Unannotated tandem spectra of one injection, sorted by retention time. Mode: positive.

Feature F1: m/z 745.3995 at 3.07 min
100.0394 <0.019>; 102.0915 <0.035>; 144.1021 <0.036>; 154.0865 <0.027>; 165.1025 <0.049>; 183.1131 <0.038>
201.1236 <0.675>; 202.1272 <0.038>; 243.1343 <1.000>; 244.1381 <0.069>; 283.1291 <0.024>; 285.1449 <0.030>
301.1399 <0.024>; 302.1714 <0.050>; 303.1555 <0.390>; 304.1590 <0.028>; 319.2344 <0.026>; 361.2450 <0.029>
367.1509 <0.011>; 385.1611 <0.019>; 401.2402 <0.076>; 402.2421 <0.010>; 443.2507 <0.064>; 444.2544 <0.011>
502.2875 <0.013>; 503.2715 <0.190>; 504.2753 <0.027>; 701.2984 <0.020>

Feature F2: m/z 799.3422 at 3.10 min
100.0392 <0.030>; 110.0712 <0.019>; 165.1024 <0.032>; 201.1236 <0.228>; 202.1272 <0.040>; 208.1426 <0.020>
243.1344 <0.288>; 255.0795 <0.023>; 265.1198 <0.019>; 270.0651 <0.023>; 274.7995 <0.021>; 299.0691 <0.028>
315.0644 <0.038>; 361.2449 <0.031>; 397.1312 <0.041>; 401.2398 <0.026>; 414.1571 <0.203>; 433.1527 <0.053>
435.4122 <0.021>; 451.1642 <0.057>; 468.1672 <0.072>; 496.1623 <0.375>; 497.1653 <0.047>; 596.2642 <0.025>
597.2446 <0.024>; 614.2722 <0.027>; 664.2880 <0.100>; 674.2731 <0.107>; 675.2735 <0.027>; 682.2980 <0.035>
692.2838 <1.000>; 693.2867 <0.190>; 710.2947 <0.493>; 711.2978 <0.136>; 782.3079 <0.022>; 785.3548 <0.025>

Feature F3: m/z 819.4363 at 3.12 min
100.0395 <0.015>; 102.0917 <0.031>; 144.1022 <0.044>; 154.0865 <0.016>; 165.1026 <0.042>; 166.0866 <0.019>
183.1132 <0.040>; 197.1286 <0.013>; 200.0926 <0.011>; 201.1237 <0.487>; 202.1272 <0.020>; 241.1551 <0.040>
243.1344 <1.000>; 244.1381 <0.081>; 283.1284 <0.022>; 285.1443 <0.022>; 286.1400 <0.013>; 315.1917 <0.056>
357.1650 <0.013>; 359.1809 <0.019>; 361.2447 <0.014>; 367.1508 <0.011>; 377.1926 <0.474>; 378.1968 <0.046>
397.1972 <0.021>; 401.2404 <0.085>; 402.2432 <0.015>; 441.1883 <0.020>; 443.2504 <0.085>; 496.1635 <0.015>
561.3622 <0.020>; 577.1829 <0.023>; 577.3090 <0.159>; 578.3133 <0.033>; 716.3172 <0.015>; 776.4493 <0.022>

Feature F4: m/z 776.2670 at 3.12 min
120.0808 <0.029>; 201.1238 <0.142>; 243.1344 <0.158>; 244.1369 <0.030>; 247.1064 <0.025>; 249.1214 <0.069>
289.1159 <0.071>; 301.1168 <0.036>; 303.0406 <0.025>; 305.0558 <0.034>; 319.0362 <0.054>; 320.0683 <0.028>
321.0515 <0.110>; 337.0467 <0.066>; 351.0479 <0.022>; 379.0582 <0.031>; 401.2405 <0.027>; 407.1122 <0.027>
414.1574 <0.025>; 436.1379 <0.025>; 454.1501 <0.034>; 485.1469 <0.048>; 487.1614 <0.024>; 496.1629 <0.041>
501.1392 <0.025>; 503.1574 <0.051>; 536.1558 <0.102>; 614.2724 <0.042>; 636.2570 <0.024>; 686.2720 <0.166>
687.2737 <0.040>; 688.2854 <0.036>; 714.2659 <0.416>; 715.2687 <0.097>; 732.2763 <1.000>; 733.2789 <0.254>

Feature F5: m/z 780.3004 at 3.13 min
183.1128 <0.021>; 201.1235 <0.104>; 243.1348 <0.112>; 253.0636 <0.022>; 257.0583 <0.031>; 294.1460 <0.022>
295.0742 <0.022>; 299.0699 <0.044>; 314.0563 <0.040>; 315.0642 <0.081>; 326.2078 <0.034>; 332.0672 <0.040>
376.0977 <0.024>; 376.1362 <0.026>; 394.1057 <0.028>; 397.1309 <0.169>; 414.1570 <0.341>; 415.1610 <0.037>
459.1705 <0.040>; 464.1853 <0.024>; 468.1676 <0.164>; 476.1733 <0.058>; 477.1795 <0.035>; 496.1624 <0.817>
496.1987 <0.044>; 497.1656 <0.104>; 498.1777 <0.023>; 514.1708 <0.046>; 521.1686 <0.040>; 538.1744 <0.029>
620.1803 <0.070>; 710.4382 <0.022>; 718.3009 <0.033>; 736.3103 <0.027>; 762.2892 <0.041>; 780.2996 <1.000>

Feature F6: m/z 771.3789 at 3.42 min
100.0394 <0.033>; 102.0915 <0.044>; 137.1076 <0.012>; 138.0914 <0.016>; 144.1021 <0.041>; 154.0864 <0.036>
165.1025 <0.052>; 166.0863 <0.014>; 183.1132 <0.034>; 201.1236 <1.000>; 202.1272 <0.048>; 243.1343 <0.993>
244.1380 <0.057>; 249.1241 <0.013>; 283.1294 <0.025>; 301.1399 <0.026>; 329.1352 <0.012>; 361.2447 <0.027>
393.1298 <0.013>; 401.2401 <0.076>; 411.1404 <0.011>; 443.2506 <0.053>; 467.2504 <0.010>; 485.2608 <0.010>
511.2400 <0.037>; 529.2509 <0.139>; 530.2546 <0.019>

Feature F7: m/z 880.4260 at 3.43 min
201.1237 <0.017>; 243.1349 <0.019>; 290.2122 <0.052>; 299.0691 <0.012>; 307.2386 <0.041>; 397.1299 <0.012>
414.1571 <0.032>; 468.1688 <0.012>; 496.1619 <0.123>; 497.1661 <0.011>; 595.2297 <0.015>; 597.2464 <0.013>
655.2525 <0.062>; 656.2557 <0.016>; 819.4103 <0.021>; 820.4038 <1.000>; 821.4063 <0.289>; 880.4287 <0.035>

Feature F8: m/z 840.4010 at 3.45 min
100.0395 <0.017>; 102.0916 <0.029>; 144.1020 <0.036>; 154.0864 <0.023>; 165.1024 <0.035>; 183.1131 <0.048>
201.1236 <0.510>; 202.1269 <0.024>; 243.1344 <1.000>; 244.1380 <0.060>; 266.1867 <0.012>; 283.1294 <0.031>
310.1765 <0.039>; 354.1667 <0.091>; 361.2452 <0.027>; 398.1565 <0.249>; 399.1599 <0.024>; 401.2401 <0.077>
443.2503 <0.075>; 480.1628 <0.044>; 554.2843 <0.017>; 598.2729 <0.089>; 599.2761 <0.022>

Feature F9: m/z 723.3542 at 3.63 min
183.1106 <0.037>; 223.1058 <0.010>; 283.1269 <0.067>; 383.2274 <0.075>; 419.2272 <0.055>; 423.2218 <0.014>
465.2329 <0.013>; 483.2433 <0.189>; 484.2471 <0.028>; 583.3439 <0.020>; 619.3436 <0.031>; 635.3729 <0.013>
651.3692 <0.026>; 679.3647 <1.000>; 680.3679 <0.269>

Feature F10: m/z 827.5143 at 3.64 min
144.1010 <0.014>; 201.1236 <0.130>; 226.1807 <0.051>; 243.1343 <0.276>; 300.1924 <0.035>; 307.2386 <0.026>
360.2125 <0.012>; 361.2438 <0.018>; 385.2703 <0.090>; 401.2404 <0.032>; 407.2533 <0.016>; 443.2508 <0.117>
444.2541 <0.012>; 467.2751 <0.019>; 525.3654 <0.046>; 542.3176 <0.011>; 585.3870 <0.123>; 586.3900 <0.024>
607.3699 <0.013>; 667.3918 <0.015>; 767.4924 <1.000>; 768.4955 <0.267>; 827.5139 <0.268>

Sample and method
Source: Streptomyces sp. BK340
Mass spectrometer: Q Exactive
Run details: extract: methanol-water (1:1); material: culture supernatant; method: C18 reverse phase, positive mode, Q Exactive; medium: R2A; strain: Streptomyces sp. BK340
Title: Populus trees 153 microbial isolates
